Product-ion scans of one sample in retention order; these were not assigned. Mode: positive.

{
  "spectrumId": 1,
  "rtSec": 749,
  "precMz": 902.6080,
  "peaks": [[303.1231,21.5],[321.1378,15.1],[342.1658,18.9],[349.1281,28.1],[367.1408,20.2],[423.1941,16.8],[839.5704,12.8],[842.5810,18.5],[843.5674,16.6],[845.5327,22.0],[846.5692,14.2],[899.5826,20.9],[900.5817,29.6],[902.5960,100.0]]
}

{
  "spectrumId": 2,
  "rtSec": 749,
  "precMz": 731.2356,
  "peaks": [[489.3996,15.8],[611.1447,24.0],[639.1469,15.5],[652.1973,23.1],[653.1932,33.1],[681.1837,31.4],[711.2247,31.0],[712.2188,32.7],[713.2135,31.4],[728.7020,24.1],[729.2272,93.6],[729.5469,16.4],[729.7112,19.2],[731.2253,100.0]]
}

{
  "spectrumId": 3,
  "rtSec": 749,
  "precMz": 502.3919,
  "peaks": [[115.0614,7.9],[124.0393,11.0],[171.0839,7.3],[395.2204,7.5],[488.3816,6.0],[499.3549,11.4],[499.5067,4.9],[500.3573,12.7],[502.3880,100.0]]
}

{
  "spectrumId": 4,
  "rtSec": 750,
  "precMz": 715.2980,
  "peaks": [[458.2063,17.2],[513.2050,19.5],[581.1936,9.6],[586.2310,13.1],[592.3001,11.1],[613.2569,18.5],[615.2531,8.4],[619.2932,14.3],[623.2399,11.8],[628.2805,63.6],[629.2845,22.7],[630.2773,19.5],[683.2650,9.8],[715.2890,100.0]]
}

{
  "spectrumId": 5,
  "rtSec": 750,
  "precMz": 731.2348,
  "peaks": [[563.1491,16.0],[611.1476,23.3],[651.1953,24.8],[653.1943,35.8],[679.1923,29.4],[681.1926,15.3],[711.2152,58.8],[712.2231,25.6],[713.2177,54.5],[714.2153,31.2],[727.6223,15.8],[729.2275,100.0],[729.5185,15.3],[731.2283,90.2]]
}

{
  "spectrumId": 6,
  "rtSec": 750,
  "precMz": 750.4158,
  "peaks": [[505.3301,4.0],[693.3476,5.8],[695.3630,5.9],[709.3798,100.0],[710.3829,59.0],[711.3815,59.7],[712.3831,24.7],[713.3842,5.2],[746.7477,7.4],[747.7405,6.0],[748.7634,12.1]]
}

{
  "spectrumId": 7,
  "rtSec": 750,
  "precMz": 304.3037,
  "peaks": [[91.0504,67.2],[276.1632,100.0],[287.1087,100.0],[289.1331,81.1]]
}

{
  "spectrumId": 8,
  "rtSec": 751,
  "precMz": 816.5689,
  "peaks": [[146.1177,19.8],[265.1074,17.7],[277.1060,26.3],[305.1013,60.1],[323.1154,48.1],[702.4315,17.7],[759.5024,28.7],[760.5142,34.0],[761.5143,17.9],[813.5601,54.8],[813.6898,22.6],[813.7874,19.0],[814.5641,89.9],[816.5601,100.0]]
}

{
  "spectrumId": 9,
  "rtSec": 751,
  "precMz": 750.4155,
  "peaks": [[693.3456,5.8],[695.3514,4.1],[709.3812,100.0],[710.3844,51.1],[711.3821,48.8],[712.3818,16.7],[713.3818,8.2],[747.5179,4.3]]
}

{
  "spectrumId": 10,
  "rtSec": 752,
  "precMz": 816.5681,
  "peaks": [[259.0976,28.1],[261.1147,26.9],[277.1090,41.2],[305.1027,54.6],[323.1123,56.4],[324.1167,22.8],[647.3800,27.2],[756.5353,24.2],[759.5020,30.2],[760.5059,26.4],[813.5616,41.8],[813.7972,24.8],[814.5566,47.3],[816.5612,100.0]]
}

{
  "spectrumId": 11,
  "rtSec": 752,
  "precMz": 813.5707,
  "peaks": [[277.1060,25.6],[305.1008,47.9],[347.1553,24.0],[509.3104,23.1],[532.3021,22.6],[641.4073,25.6],[644.4153,32.0],[753.5588,35.3],[756.5415,27.3],[757.5480,23.4],[810.7801,48.8],[811.6111,27.0],[811.7845,62.5],[813.5633,100.0]]
}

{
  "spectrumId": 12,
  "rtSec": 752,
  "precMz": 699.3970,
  "peaks": [[139.0860,25.4],[375.1910,32.6],[376.1774,25.4],[459.3200,42.2],[460.3156,34.7],[487.3182,24.0],[530.2893,21.0],[533.2385,21.9],[535.2705,100.0],[536.2709,35.0],[589.3874,20.4],[590.3853,27.9],[697.4849,21.3],[699.3888,38.6]]
}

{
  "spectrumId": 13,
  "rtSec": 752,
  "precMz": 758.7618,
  "peaks": [[405.1911,19.7],[446.2620,20.9],[587.3529,30.7],[647.3738,20.3],[647.4435,32.2],[648.3745,27.3],[713.3983,21.2],[714.3792,21.2],[755.5093,23.2],[755.6005,42.0],[755.7375,47.8],[756.5240,24.9],[756.5717,29.9],[756.7382,100.0]]
}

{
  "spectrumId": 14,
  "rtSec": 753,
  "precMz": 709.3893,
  "peaks": [[294.1289,8.4],[324.1489,8.4],[367.2876,14.4],[444.3655,9.7],[482.2712,15.2],[548.3840,11.9],[594.3992,19.1],[638.6641,8.6],[705.5123,14.7],[706.5242,25.8],[706.7194,87.0],[707.5193,24.9],[707.7246,100.0],[709.3837,16.1]]
}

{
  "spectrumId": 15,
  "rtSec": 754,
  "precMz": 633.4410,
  "peaks": [[91.0600,15.0],[142.9351,28.9],[252.1876,14.6],[375.2476,36.7],[409.1758,23.4],[447.2330,17.7],[521.3154,26.8],[522.3094,18.8],[533.2593,23.2],[549.2282,15.8],[593.3099,21.7],[630.4966,16.7],[631.4438,53.4],[631.4885,100.0]]
}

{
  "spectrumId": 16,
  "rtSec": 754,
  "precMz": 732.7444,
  "peaks": [[147.0805,9.4],[163.1113,15.3],[492.3241,5.9],[653.1879,11.2],[664.6730,6.0],[666.6868,6.7],[711.2019,6.1],[728.6982,6.4],[729.2305,7.8],[729.4034,11.4],[729.7064,10.0],[730.4740,6.5],[730.7209,42.8],[732.7373,100.0]]
}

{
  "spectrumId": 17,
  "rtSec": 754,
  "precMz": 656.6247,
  "peaks": [[151.0651,8.6],[212.2590,8.2],[219.0844,8.2],[269.1096,8.3],[412.3842,9.1],[428.3706,10.5],[447.2801,10.6],[539.3654,12.1],[598.4510,14.1],[613.4562,8.5],[653.4319,12.4],[653.4901,10.4],[654.6936,14.8],[656.6202,100.0]]
}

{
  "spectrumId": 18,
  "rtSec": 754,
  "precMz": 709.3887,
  "peaks": [[280.1534,16.1],[306.1300,18.4],[324.1405,19.0],[352.1364,16.1],[438.2844,18.2],[482.2723,29.8],[483.2724,23.2],[594.3984,18.9],[595.4039,20.4],[706.5278,95.6],[706.7216,100.0],[707.5220,58.2],[707.7277,76.0],[709.3837,24.1]]
}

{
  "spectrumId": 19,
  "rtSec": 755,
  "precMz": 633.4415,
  "peaks": [[142.9336,7.5],[375.2502,20.7],[376.2555,7.5],[377.2615,6.4],[409.1862,9.2],[465.2442,6.7],[469.3671,6.4],[521.3063,15.0],[522.3080,5.9],[523.3297,19.2],[531.2440,14.4],[630.4880,10.1],[631.4919,71.1],[633.4342,100.0]]
}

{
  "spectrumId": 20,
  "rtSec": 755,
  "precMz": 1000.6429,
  "peaks": [[398.1983,9.0],[404.2038,8.1],[408.1733,9.6],[426.1886,9.1],[444.1988,20.9],[454.2493,9.4],[829.4846,11.5],[880.5787,8.5],[890.5392,8.3],[940.6013,24.3],[942.6175,10.0],[997.6987,13.8],[998.6881,20.0],[1000.6330,100.0]]
}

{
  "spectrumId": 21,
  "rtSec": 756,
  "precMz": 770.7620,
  "peaks": [[105.0685,4.3],[766.7200,14.0],[767.5695,4.2],[767.7264,20.3],[768.7361,100.0]]
}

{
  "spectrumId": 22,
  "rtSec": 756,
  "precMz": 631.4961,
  "peaks": [[164.0329,21.9],[195.0678,22.7],[223.0598,21.1],[241.0712,21.4],[313.1270,26.8],[333.2062,20.6],[375.2514,65.2],[427.2688,20.9],[523.3176,36.8],[587.4242,21.9],[628.4973,23.4],[629.4697,100.0],[629.5329,25.3],[629.5818,19.3]]
}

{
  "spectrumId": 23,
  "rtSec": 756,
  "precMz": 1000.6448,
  "peaks": [[334.1795,7.3],[378.1852,5.6],[380.1805,8.7],[398.1967,11.1],[404.2057,8.2],[416.2143,12.6],[426.1891,13.5],[444.1998,13.5],[848.9780,5.7],[880.5959,7.2],[940.6158,13.5],[941.6291,14.3],[997.6856,12.0],[1000.6343,100.0]]
}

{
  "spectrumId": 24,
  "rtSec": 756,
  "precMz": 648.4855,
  "peaks": [[147.1184,20.0],[190.1222,22.6],[264.2670,35.5],[286.1420,41.1],[291.1147,26.3],[322.1627,23.2],[332.2249,18.6],[347.1759,20.7],[378.2276,61.8],[632.6293,32.3],[645.4924,27.6],[646.4967,33.0],[646.6303,19.6],[648.4764,100.0]]
}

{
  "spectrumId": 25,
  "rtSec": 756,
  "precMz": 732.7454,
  "peaks": [[207.1023,12.7],[235.0944,38.6],[251.0901,9.8],[279.0867,18.5],[449.2063,12.0],[492.3174,11.2],[561.3390,14.5],[621.3600,22.0],[623.3711,12.2],[673.4609,17.2],[674.4695,11.0],[730.5208,22.3],[730.7217,35.8],[732.7356,100.0]]
}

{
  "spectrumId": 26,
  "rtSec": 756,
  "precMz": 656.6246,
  "peaks": [[139.0871,54.9],[156.1001,37.2],[177.1932,39.2],[216.1386,42.5],[259.1641,54.9],[273.2225,37.9],[333.1944,53.6],[336.0248,39.2],[653.4747,100.0],[653.5432,63.4],[653.6567,66.0],[654.4894,73.2],[654.5964,61.5],[654.6968,66.0]]
}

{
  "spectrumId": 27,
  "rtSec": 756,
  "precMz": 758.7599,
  "peaks": [[146.1163,28.1],[327.2351,25.1],[535.2694,24.7],[602.3948,27.7],[647.4572,48.3],[650.4637,27.7],[713.3867,41.2],[714.3928,41.9],[754.7197,47.2],[755.5956,26.2],[755.7249,32.6],[756.4781,24.3],[756.5483,34.8],[756.7343,100.0]]
}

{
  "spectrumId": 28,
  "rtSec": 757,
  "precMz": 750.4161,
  "peaks": [[709.3810,100.0],[710.3829,44.5],[711.3809,49.9],[712.3823,16.8]]
}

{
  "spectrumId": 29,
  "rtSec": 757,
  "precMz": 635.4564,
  "peaks": [[146.1196,11.8],[222.1208,10.3],[411.1997,12.5],[449.2293,13.2],[521.3137,14.0],[522.3052,15.3],[523.3272,40.6],[524.3240,14.2],[575.3059,21.9],[631.4889,14.9],[632.4900,41.5],[632.6200,22.8],[633.4329,100.0],[633.6058,10.2]]
}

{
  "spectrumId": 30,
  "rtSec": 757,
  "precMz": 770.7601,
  "peaks": [[766.7267,10.0],[767.7229,11.4],[768.7379,100.0],[770.7527,92.7]]
}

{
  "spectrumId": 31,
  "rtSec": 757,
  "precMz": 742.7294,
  "peaks": [[236.1536,3.9],[283.1871,3.2],[313.1755,4.2],[331.2192,4.2],[655.4779,3.8],[738.6918,4.4],[738.7670,4.4],[739.5110,6.0],[739.6140,6.5],[739.6865,11.8],[739.7788,6.4],[740.6253,5.1],[740.7062,44.8],[742.7191,100.0]]
}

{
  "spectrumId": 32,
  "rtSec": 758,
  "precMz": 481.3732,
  "peaks": [[126.0567,3.0],[143.0310,5.7],[149.1304,4.7],[200.1223,3.5],[254.2476,4.2],[263.1965,3.4],[465.2350,2.7],[478.4486,3.2],[479.1990,8.2],[479.2530,7.6],[479.3292,4.2],[481.3667,100.0]]
}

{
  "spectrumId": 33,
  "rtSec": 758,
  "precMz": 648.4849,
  "peaks": [[122.0964,20.9],[147.1158,16.5],[189.1614,13.4],[264.2687,21.8],[276.1590,14.5],[286.1449,27.0],[297.0950,14.5],[304.1564,14.5],[347.1754,25.9],[360.2188,14.4],[378.2242,18.8],[441.2867,21.1],[646.4679,14.9],[648.4781,100.0]]
}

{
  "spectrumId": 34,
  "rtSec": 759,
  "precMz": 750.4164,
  "peaks": [[693.3495,4.2],[709.3826,100.0],[710.3849,46.8],[711.3818,47.9],[712.3825,19.0]]
}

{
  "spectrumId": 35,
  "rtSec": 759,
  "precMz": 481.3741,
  "peaks": [[143.0291,5.6],[200.1302,5.3],[213.0894,4.8],[263.1882,4.6],[407.1873,7.9],[464.4732,6.9],[465.2307,4.2],[479.2039,6.9],[479.2362,13.6],[481.3701,100.0]]
}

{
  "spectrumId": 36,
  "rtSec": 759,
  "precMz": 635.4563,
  "peaks": [[108.0806,22.4],[200.0560,9.3],[353.2303,9.0],[354.2354,12.2],[409.1844,11.2],[521.3079,10.4],[631.4984,14.1],[632.4904,26.4],[632.6035,14.6],[633.4309,83.8],[633.4811,40.9],[633.6196,11.9],[633.8361,8.9],[635.4474,100.0]]
}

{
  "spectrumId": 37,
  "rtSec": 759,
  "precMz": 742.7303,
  "peaks": [[105.0707,4.7],[170.1672,3.1],[235.0944,3.3],[279.0961,3.9],[553.3888,4.4],[638.6465,4.6],[738.6201,3.2],[738.6931,8.4],[738.7731,6.0],[739.4987,3.1],[739.7007,9.3],[739.7759,8.7],[740.7042,47.6],[742.7207,100.0]]
}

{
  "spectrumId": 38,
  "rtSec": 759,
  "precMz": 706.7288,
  "peaks": [[262.1469,9.6],[297.0958,9.5],[353.1572,13.7],[370.1489,10.0],[436.2735,8.1],[438.2950,8.0],[458.3990,8.9],[550.4313,9.9],[553.3959,9.0],[703.4993,15.4],[704.4940,15.1],[704.5536,10.3],[704.7009,39.5],[706.7192,100.0]]
}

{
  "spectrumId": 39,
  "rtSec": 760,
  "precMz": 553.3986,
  "peaks": [[263.1991,1.1],[313.1814,14.8],[314.1846,2.7],[315.1800,0.6],[553.3916,100.0]]
}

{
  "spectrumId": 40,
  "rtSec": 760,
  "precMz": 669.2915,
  "peaks": [[521.2091,4.8],[567.2144,16.9],[568.2171,10.6],[569.2151,8.1],[591.2606,6.1],[609.2639,13.5],[610.2648,14.0],[611.2615,9.0],[612.2636,5.1],[627.2350,21.5],[628.2400,10.9],[629.2374,17.7],[667.2693,4.2],[669.2838,100.0]]
}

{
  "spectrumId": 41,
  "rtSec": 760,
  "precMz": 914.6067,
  "peaks": [[332.1833,7.7],[354.1716,6.0],[360.1808,8.3],[372.1900,6.8],[378.1953,5.8],[400.1729,7.7],[418.1906,7.1],[419.2380,6.4],[854.5751,14.6],[855.5825,6.3],[856.5897,9.5],[910.8087,6.4],[911.8328,7.0],[914.5961,100.0]]
}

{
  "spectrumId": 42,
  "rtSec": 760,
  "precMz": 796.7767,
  "peaks": [[105.0698,3.1],[135.1131,3.9],[198.0161,4.2],[267.1590,3.8],[417.3133,5.1],[554.4134,4.1],[745.9261,3.8],[792.7330,5.9],[792.7875,6.5],[793.5479,4.7],[793.7394,11.9],[794.5231,5.6],[794.7560,61.6],[796.7678,100.0]]
}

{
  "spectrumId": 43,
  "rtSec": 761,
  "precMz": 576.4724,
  "peaks": [[105.0012,15.8],[199.0725,6.6],[227.2005,6.7],[273.1860,9.9],[345.2104,17.2],[507.2760,8.5],[531.4061,100.0],[532.4094,76.6],[533.4137,7.7],[534.4247,7.2],[535.2693,10.7],[535.6479,5.8],[549.3286,6.8],[573.4020,13.9]]
}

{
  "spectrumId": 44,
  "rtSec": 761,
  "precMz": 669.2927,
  "peaks": [[531.2426,7.8],[567.2164,29.2],[568.2183,13.6],[569.2125,13.6],[591.2593,6.0],[609.2615,26.4],[610.2659,11.6],[611.2593,10.1],[627.2391,43.5],[628.2399,16.1],[629.2339,15.0],[630.2398,6.3],[634.3136,5.5],[669.2851,100.0]]
}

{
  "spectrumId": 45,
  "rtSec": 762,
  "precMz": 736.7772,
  "peaks": [[233.0766,5.9],[235.0978,4.2],[279.0881,8.6],[297.0953,4.9],[561.3415,5.2],[673.4597,7.4],[674.4660,5.1],[732.7313,6.1],[733.4834,44.4],[733.7374,10.1],[734.4907,30.8],[734.6589,5.6],[734.7523,69.4],[736.7677,100.0]]
}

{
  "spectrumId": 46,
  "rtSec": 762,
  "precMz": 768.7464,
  "peaks": [[240.1604,3.0],[241.1719,4.3],[244.0991,2.9],[291.1953,2.9],[500.3895,2.7],[736.7915,2.8],[764.6989,3.3],[764.7868,5.5],[765.4996,3.7],[765.6484,5.5],[765.7054,7.4],[765.7794,3.2],[766.7224,31.3],[768.7379,100.0]]
}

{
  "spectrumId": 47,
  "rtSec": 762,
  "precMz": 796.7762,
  "peaks": [[146.1147,5.5],[312.1970,4.2],[532.4166,5.6],[712.3701,4.2],[712.4072,4.4],[731.7312,4.2],[753.3503,6.5],[757.4371,4.5],[792.7545,9.9],[793.7313,6.7],[793.9172,4.6],[794.5521,5.2],[794.7537,59.1],[796.7684,100.0]]
}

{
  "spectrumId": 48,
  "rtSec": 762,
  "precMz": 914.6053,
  "peaks": [[379.2040,8.2],[390.1956,6.3],[400.1764,7.1],[401.1768,6.5],[418.1868,10.0],[854.5792,17.6],[855.5845,9.5],[856.5839,6.4],[857.6012,9.4],[911.6403,11.6],[911.8094,6.5],[912.6188,7.3],[912.7714,6.5],[914.5981,100.0]]
}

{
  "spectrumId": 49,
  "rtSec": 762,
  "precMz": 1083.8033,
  "peaks": [[263.1960,4.9],[313.1792,32.1],[314.1807,7.5],[315.1791,8.1],[364.1633,4.6],[553.3890,100.0],[554.3948,35.2],[555.3933,11.7],[556.3853,6.3],[669.2779,4.3],[801.0412,4.8],[825.5536,5.1]]
}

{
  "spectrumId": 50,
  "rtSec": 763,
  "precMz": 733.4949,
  "peaks": [[233.0810,14.6],[239.0917,7.1],[251.0919,8.5],[261.0760,8.3],[279.0877,43.3],[280.0916,7.7],[297.0970,13.4],[561.3417,12.4],[621.3640,8.1],[673.4631,18.8],[674.4677,6.6],[730.5260,11.4],[731.7280,7.8],[733.4886,100.0]]
}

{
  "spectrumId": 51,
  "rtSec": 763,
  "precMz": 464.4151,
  "peaks": [[126.0550,85.8],[127.0560,17.6],[144.0633,9.5],[186.1137,8.8],[240.1198,6.1],[282.2751,6.7],[404.3435,6.1],[405.3543,5.2],[421.1996,8.1],[422.3641,31.4],[423.3672,12.9],[424.3597,5.6],[461.3771,4.4],[464.4094,100.0]]
}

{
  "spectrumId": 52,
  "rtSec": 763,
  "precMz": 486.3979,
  "peaks": [[92.0517,2.9],[109.0765,2.9],[135.0301,3.4],[148.0373,7.9],[149.0438,6.1],[206.0768,2.0],[208.0946,2.2],[222.1544,2.7],[288.2674,2.8],[483.2814,2.4],[483.3201,4.4],[483.3713,3.2],[484.3470,3.8],[486.3927,100.0]]
}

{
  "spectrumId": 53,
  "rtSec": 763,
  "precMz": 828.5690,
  "peaks": [[302.1734,10.4],[328.1558,9.2],[334.1674,19.4],[335.1702,10.2],[374.1628,17.2],[546.2986,11.4],[658.4175,9.3],[716.4315,12.0],[718.4516,11.1],[768.5411,25.6],[770.5529,21.8],[825.8622,9.4],[826.6152,10.5],[828.5603,100.0]]
}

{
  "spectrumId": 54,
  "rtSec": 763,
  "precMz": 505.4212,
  "peaks": [[112.0749,72.5],[142.0854,55.6],[168.0780,62.6],[251.1627,38.0],[285.1558,38.0],[308.1978,69.0],[309.2068,45.6],[322.2555,41.5],[336.2648,35.1],[393.2904,42.1],[420.3279,100.0],[421.3261,32.8],[464.3942,46.2],[502.3502,35.1]]
}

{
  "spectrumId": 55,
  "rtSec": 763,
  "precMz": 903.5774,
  "peaks": [[503.2358,8.7],[538.2561,30.8],[565.2446,12.9],[566.2495,18.1],[567.2488,8.1],[581.2747,13.1],[607.2560,9.4],[609.2794,6.9],[625.2708,23.7],[626.2693,9.4],[885.5571,7.1],[899.6091,8.4],[899.8090,7.6],[903.5698,100.0]]
}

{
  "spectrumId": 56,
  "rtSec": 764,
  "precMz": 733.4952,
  "peaks": [[193.0859,8.9],[233.0808,19.5],[239.0913,11.7],[251.0914,10.4],[261.0755,13.2],[279.0870,51.3],[297.0996,13.8],[561.3384,12.1],[673.4658,13.6],[674.4663,8.9],[730.5203,13.0],[731.5234,13.4],[731.7223,6.1],[733.4861,100.0]]
}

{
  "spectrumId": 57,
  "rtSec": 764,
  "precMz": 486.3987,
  "peaks": [[148.0382,5.1],[149.0404,1.4],[185.0593,1.7],[207.0855,2.2],[208.0955,3.2],[222.1471,2.1],[445.3494,1.4],[483.3588,2.1],[484.3652,2.2],[484.4503,2.6],[484.4863,1.1],[486.3922,100.0]]
}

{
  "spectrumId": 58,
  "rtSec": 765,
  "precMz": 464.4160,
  "peaks": [[98.0597,9.8],[111.1158,11.1],[126.0546,100.0],[127.0587,6.7],[128.0709,6.3],[144.0667,18.3],[170.1166,7.2],[186.1142,5.4],[345.8848,6.7],[392.3538,8.5],[404.3548,5.6],[422.3661,32.5],[423.3631,20.2],[462.3894,7.2]]
}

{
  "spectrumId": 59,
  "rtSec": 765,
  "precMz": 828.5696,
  "peaks": [[295.1191,36.2],[330.1702,37.3],[334.1654,100.0],[335.1685,37.7],[346.1673,39.8],[374.1598,85.6],[656.4165,57.2],[657.4115,36.2],[658.4243,30.3],[716.4316,41.1],[718.4555,35.6],[768.5336,71.2],[769.5490,32.0],[770.5489,61.8]]
}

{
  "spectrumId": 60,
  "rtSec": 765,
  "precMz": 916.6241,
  "peaks": [[286.1752,6.5],[314.1718,8.9],[321.1331,10.4],[342.1707,7.4],[378.1881,10.2],[854.5749,7.1],[856.5943,17.8],[857.5907,10.1],[858.6198,6.0],[912.6365,7.8],[913.6322,11.4],[914.5933,47.7],[914.7706,5.9],[916.6123,100.0]]
}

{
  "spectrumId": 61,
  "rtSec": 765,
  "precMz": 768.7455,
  "peaks": [[105.0702,5.2],[764.5447,3.5],[764.7136,3.6],[764.7838,5.8],[765.5150,2.9],[765.5747,2.9],[765.6365,6.4],[765.6996,4.9],[765.7974,3.7],[766.3890,2.6],[766.4331,3.5],[766.4831,4.5],[766.7207,38.6],[768.7362,100.0]]
}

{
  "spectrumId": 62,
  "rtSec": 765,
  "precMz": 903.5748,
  "peaks": [[503.2426,16.1],[521.2501,18.2],[537.2494,18.3],[538.2567,28.1],[539.2617,11.5],[565.2431,27.1],[566.2465,19.5],[581.2712,19.8],[607.2562,18.6],[608.2606,11.7],[625.2671,44.6],[885.5602,12.2],[901.5690,10.8],[903.5627,100.0]]
}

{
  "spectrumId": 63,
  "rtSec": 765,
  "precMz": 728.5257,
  "peaks": [[215.0707,25.8],[233.0804,46.3],[251.0893,36.5],[261.0765,55.3],[279.0862,100.0],[294.1341,56.7],[297.0993,51.6],[391.2787,32.9],[477.3207,54.3],[539.3528,28.8],[561.3394,54.8],[617.3957,27.9],[673.4649,40.2],[726.6260,42.3]]
}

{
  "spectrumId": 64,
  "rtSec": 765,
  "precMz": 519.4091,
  "peaks": [[211.0898,6.5],[239.0826,6.0],[243.1488,6.8],[447.3723,8.9],[477.3632,10.3],[494.2344,7.1],[516.3469,6.7],[516.3956,6.9],[517.2094,6.1],[517.2982,6.9],[517.3734,20.3],[517.4285,13.2],[517.5305,5.4],[519.4022,100.0]]
}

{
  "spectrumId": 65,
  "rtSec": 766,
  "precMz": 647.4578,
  "peaks": [[165.0519,3.8],[175.0371,3.4],[193.0490,7.5],[211.0601,12.7],[229.0687,4.1],[264.2655,5.6],[286.1451,4.4],[304.1526,5.2],[405.1847,5.0],[423.1995,16.7],[475.2988,3.5],[535.3232,27.1],[536.3257,11.4],[647.4482,100.0]]
}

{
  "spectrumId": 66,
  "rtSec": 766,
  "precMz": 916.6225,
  "peaks": [[314.1750,5.8],[321.1342,9.2],[332.1879,8.6],[342.1677,6.0],[351.1048,6.0],[360.1788,5.8],[378.1925,10.3],[796.5692,6.3],[856.5844,11.0],[857.5929,5.7],[912.6177,6.3],[913.5095,5.7],[914.5895,24.6],[916.6092,100.0]]
}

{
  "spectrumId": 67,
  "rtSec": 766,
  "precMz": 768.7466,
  "peaks": [[105.0708,3.1],[146.1179,4.0],[764.6349,3.3],[764.7065,5.0],[764.7845,4.5],[765.5290,3.6],[765.6348,2.7],[765.7060,5.9],[765.7925,4.6],[766.5050,2.9],[766.5557,3.0],[766.7214,34.4],[766.8159,3.4],[768.7354,100.0]]
}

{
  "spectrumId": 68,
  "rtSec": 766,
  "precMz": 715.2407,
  "peaks": [[459.2253,26.7],[460.2229,20.3],[519.2408,19.8],[611.1642,25.4],[634.3216,32.9],[653.2069,33.9],[655.2140,21.9],[671.1836,42.1],[673.1841,30.9],[674.1929,23.4],[711.7566,100.0],[712.6768,19.3],[712.7563,56.5],[713.2292,99.9]]
}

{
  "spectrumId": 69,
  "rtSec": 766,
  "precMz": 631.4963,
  "peaks": [[142.9366,5.7],[249.1515,7.3],[253.1290,6.2],[373.2441,5.8],[375.2458,6.1],[616.5636,7.6],[628.4831,16.1],[628.5863,8.1],[629.3656,5.7],[629.4188,7.6],[629.4718,18.5],[629.5359,9.3],[629.5896,6.0],[631.4891,100.0]]
}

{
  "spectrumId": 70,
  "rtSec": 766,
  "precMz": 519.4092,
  "peaks": [[215.1804,7.0],[235.1929,6.0],[237.1430,5.3],[265.1482,9.0],[481.3409,6.0],[516.2484,10.0],[516.4417,8.2],[517.3226,6.6],[517.3679,12.6],[517.4204,5.1],[517.4487,11.4],[519.4033,100.0]]
}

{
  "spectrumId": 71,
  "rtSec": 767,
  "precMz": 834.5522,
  "peaks": [[231.1021,15.3],[249.1106,9.9],[259.0981,11.5],[260.1646,9.5],[277.1075,17.3],[288.1622,9.9],[295.1180,35.5],[296.1172,8.8],[334.1632,16.2],[771.5676,10.6],[830.5728,58.2],[831.5791,100.0],[832.5900,48.1],[834.5450,41.1]]
}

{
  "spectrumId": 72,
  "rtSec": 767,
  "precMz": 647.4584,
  "peaks": [[165.0517,1.4],[193.0505,1.5],[211.0595,2.1],[347.1749,1.4],[423.1992,5.9],[424.2018,1.6],[441.2949,1.5],[479.2626,1.7],[535.3243,21.6],[536.3271,10.1],[537.3301,2.2],[591.3863,1.9],[645.4816,1.7],[647.4507,100.0]]
}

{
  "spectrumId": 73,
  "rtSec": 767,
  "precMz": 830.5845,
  "peaks": [[277.1051,12.9],[288.1603,6.3],[295.1187,17.8],[296.1193,7.2],[306.1704,6.0],[334.1655,11.6],[374.1591,8.5],[656.4130,6.7],[718.4452,6.0],[768.5355,12.4],[770.5538,19.3],[771.5586,8.0],[828.5620,78.3],[830.5743,100.0]]
}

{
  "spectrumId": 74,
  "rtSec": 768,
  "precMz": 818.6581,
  "peaks": [[221.1142,71.9],[288.1484,72.6],[306.1341,77.0],[320.1442,62.9],[352.1443,63.7],[482.2641,88.9],[594.3984,100.0],[707.5239,78.5],[761.5949,86.7],[814.7838,63.7],[815.5555,87.4],[816.5584,97.8],[816.7350,85.9],[816.7938,63.7]]
}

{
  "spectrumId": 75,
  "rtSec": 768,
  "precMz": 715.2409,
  "peaks": [[239.0925,12.0],[272.2013,13.0],[613.1694,10.3],[641.6755,8.9],[711.5741,22.2],[711.6268,10.8],[711.7555,100.0],[712.6774,14.7],[712.7620,51.6],[713.2279,15.1],[713.4592,10.7],[713.5371,16.1],[713.5820,10.3],[713.6623,9.5]]
}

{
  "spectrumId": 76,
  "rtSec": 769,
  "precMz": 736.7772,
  "peaks": [[239.0914,4.5],[279.0879,4.6],[297.0951,3.1],[308.1463,4.0],[474.3818,3.0],[664.6656,3.0],[732.7379,5.1],[733.4858,20.3],[733.5488,3.5],[733.7397,12.4],[734.4894,10.7],[734.6569,3.2],[734.7531,59.4],[736.7693,100.0]]
}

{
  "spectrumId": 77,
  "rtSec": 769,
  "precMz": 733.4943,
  "peaks": [[109.0826,11.1],[233.0827,16.3],[237.0750,11.8],[239.0909,36.5],[279.0847,17.5],[294.1333,12.2],[391.2816,24.7],[393.3044,12.8],[477.3291,16.2],[730.5225,60.5],[730.7178,48.5],[731.5305,49.9],[731.7201,31.0],[733.4883,100.0]]
}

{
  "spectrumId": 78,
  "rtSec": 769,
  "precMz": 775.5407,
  "peaks": [[514.4138,8.7],[551.2813,12.5],[613.1826,9.0],[663.4058,28.4],[715.5121,9.2],[771.7608,75.4],[772.5389,9.3],[772.5851,12.6],[772.7599,63.4],[773.4210,10.0],[773.5334,13.4],[773.5859,17.4],[773.7566,23.1],[775.5323,100.0]]
}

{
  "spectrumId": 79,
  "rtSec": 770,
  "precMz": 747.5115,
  "peaks": [[205.0862,13.6],[251.0926,50.8],[252.0949,8.8],[269.1025,14.1],[575.3558,12.8],[635.3775,9.4],[687.4820,12.9],[709.3815,32.5],[710.3828,13.4],[711.3817,9.1],[744.5392,13.7],[744.7374,9.6],[745.5414,7.1],[747.5037,100.0]]
}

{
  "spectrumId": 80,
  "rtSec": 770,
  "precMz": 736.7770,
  "peaks": [[251.0925,3.0],[302.1404,3.1],[630.3975,3.9],[664.6781,2.8],[732.7311,8.6],[733.4887,4.3],[733.6220,4.3],[733.7451,10.7],[734.5016,6.2],[734.7537,68.8],[736.7686,100.0]]
}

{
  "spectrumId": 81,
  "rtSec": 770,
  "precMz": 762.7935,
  "peaks": [[146.1176,3.1],[260.1274,3.8],[288.1254,3.4],[306.1331,3.5],[500.3940,4.5],[650.4740,8.3],[758.7533,8.1],[759.5738,3.8],[759.7543,18.3],[760.5760,5.8],[760.6579,3.9],[760.7679,50.5],[760.8565,4.5],[762.7850,100.0]]
}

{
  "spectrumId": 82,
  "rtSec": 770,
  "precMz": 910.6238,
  "peaks": [[354.1682,6.2],[369.2140,5.4],[388.2403,8.0],[415.2254,9.8],[427.2254,7.9],[433.2314,5.7],[477.3156,8.0],[535.2655,7.8],[540.2556,5.4],[572.3915,7.7],[592.2672,6.2],[878.5838,6.8],[907.5783,6.7],[910.6135,100.0]]
}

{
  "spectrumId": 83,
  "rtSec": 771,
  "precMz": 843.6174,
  "peaks": [[118.1215,10.8],[122.0973,16.1],[217.1055,21.6],[287.0967,8.7],[323.1635,12.6],[649.4894,8.4],[761.6007,10.3],[783.5899,13.1],[784.5946,13.0],[839.7653,8.0],[840.7410,7.8],[841.5966,9.1],[841.7214,7.4],[843.6101,100.0]]
}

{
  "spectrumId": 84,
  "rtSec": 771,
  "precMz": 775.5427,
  "peaks": [[146.1181,20.2],[293.1602,9.1],[381.3021,6.4],[612.1691,6.2],[663.4065,18.5],[664.4066,6.2],[667.5278,7.4],[771.5766,6.7],[771.7595,39.0],[772.5681,5.8],[772.7635,27.4],[773.5990,25.0],[773.7592,20.3],[775.5364,100.0]]
}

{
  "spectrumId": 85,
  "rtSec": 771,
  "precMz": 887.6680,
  "peaks": [[517.2493,21.4],[518.2763,12.0],[534.2598,36.1],[535.2751,84.5],[536.2714,21.7],[548.2697,12.7],[655.3520,13.4],[663.4973,18.8],[775.5417,14.6],[871.5423,13.4],[884.5936,12.2],[885.5188,28.2],[885.6476,15.1],[887.6586,100.0]]
}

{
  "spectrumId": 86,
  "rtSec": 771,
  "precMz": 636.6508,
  "peaks": [[95.0698,6.6],[187.1134,6.6],[282.3048,6.5],[319.2224,6.4],[330.3481,6.8],[337.2225,7.2],[537.2036,9.5],[540.2602,6.8],[593.2692,9.4],[623.6133,9.1],[633.4579,20.4],[633.6122,17.6],[634.6348,23.8],[636.6437,100.0]]
}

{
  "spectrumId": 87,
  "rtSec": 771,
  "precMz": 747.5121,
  "peaks": [[205.0864,12.9],[233.0807,7.7],[251.0925,55.1],[252.0959,7.1],[269.1026,11.1],[575.3564,10.7],[635.3773,5.2],[687.4822,14.2],[688.4888,5.5],[709.3804,10.1],[744.5372,8.3],[744.7370,6.2],[745.5430,5.6],[747.5040,100.0]]
}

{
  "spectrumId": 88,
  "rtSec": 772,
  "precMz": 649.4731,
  "peaks": [[149.0603,3.3],[195.0659,6.2],[213.0765,14.5],[365.1932,3.2],[423.1979,5.0],[477.3172,8.6],[535.3232,9.9],[536.3260,4.4],[537.3396,7.3],[538.3400,3.6],[589.4431,8.0],[590.4464,3.8],[647.4500,69.9],[649.4664,100.0]]
}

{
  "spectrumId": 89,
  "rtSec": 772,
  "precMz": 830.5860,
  "peaks": [[277.1062,5.7],[288.1594,7.8],[295.1161,8.5],[306.1700,6.8],[334.1648,13.5],[335.1704,5.2],[658.4255,4.2],[710.5347,4.5],[719.4680,5.4],[720.4732,4.6],[770.5554,14.6],[771.5534,9.9],[828.5625,17.7],[830.5760,100.0]]
}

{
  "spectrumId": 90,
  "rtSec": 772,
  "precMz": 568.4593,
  "peaks": [[105.0677,4.8],[115.0559,4.3],[131.0865,4.7],[135.1189,5.2],[149.0602,5.5],[203.1848,3.9],[249.1592,3.9],[267.2110,5.4],[281.2330,4.0],[327.2034,3.9],[335.2690,4.8],[565.4516,4.6],[565.5791,4.0],[568.4543,100.0]]
}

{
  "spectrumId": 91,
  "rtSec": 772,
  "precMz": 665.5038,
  "peaks": [[205.0860,21.8],[251.0920,47.8],[269.0992,38.8],[531.2373,20.9],[567.2175,94.4],[568.2123,24.5],[609.2626,100.0],[610.2681,35.7],[627.2394,70.1],[628.2485,26.0],[662.4628,46.3],[662.6567,30.0],[663.4632,45.3],[663.6638,43.7]]
}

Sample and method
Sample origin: Cyanobacteria
Instrument: maXis
Preparation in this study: Crude extracts of field-collected cyanobacteria analysed by LC-MS/MS on a Bruker maXis instrument.
Method: maXis LC-MS/MS
Material: field-collected marine cyanobacteria crude extract
Dataset: Marine Cyanobacteria of Panamanian and Red Sea Origin
